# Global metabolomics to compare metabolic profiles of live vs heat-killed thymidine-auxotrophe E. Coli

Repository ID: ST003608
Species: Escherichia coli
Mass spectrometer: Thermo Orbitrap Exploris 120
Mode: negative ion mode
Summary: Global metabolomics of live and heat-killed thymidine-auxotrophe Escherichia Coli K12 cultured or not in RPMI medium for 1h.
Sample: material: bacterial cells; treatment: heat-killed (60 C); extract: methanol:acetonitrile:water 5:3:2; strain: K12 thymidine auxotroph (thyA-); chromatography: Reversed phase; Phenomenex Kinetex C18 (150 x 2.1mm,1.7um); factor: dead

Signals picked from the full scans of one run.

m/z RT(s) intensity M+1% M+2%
161.894 3 1.3e5 - -
126.965 3 5.6e5 - -
89.024 3 1.4e5 - -
68.014 4 1.5e5 - -
117.929 4 1.6e5 - -
158.893 4 1.2e5 5 -
126.965 4 5.5e5 - -
127.001 5 3.4e5 - -
121.030 5 8.0e4 - -
141.017 5 5.3e5 - -
217.003 5 4.5e5 - -
158.893 6 1.1e5 - -
147.959 6 8.3e4 - -
89.024 6 1.3e5 - -
126.965 7 5.5e5 - -
117.929 7 1.8e5 - -
66.010 7 1.3e5 - -
112.986 7 1.9e5 - -
143.916 7 1.4e5 - -
89.024 8 1.4e5 - -
117.929 8 1.8e5 - -
141.017 9 5.5e5 - -
162.893 9 2.8e5 - -
112.986 9 1.8e5 - -
136.892 9 1.7e5 - -
126.965 9 5.5e5 - -
217.003 10 4.4e5 - -
176.950 10 8.7e4 - -
127.001 10 3.3e5 - -
66.010 10 1.4e5 - -
158.893 11 1.1e5 - -
126.965 11 5.5e5 - -
127.001 11 3.4e5 - -
89.024 11 1.4e5 - -
117.929 12 1.7e5 - -
118.927 12 5.2e4 - -
164.896 12 1.4e5 - -
147.959 12 8.4e4 - -
143.916 13 1.2e5 - -
112.986 13 2.0e5 - -
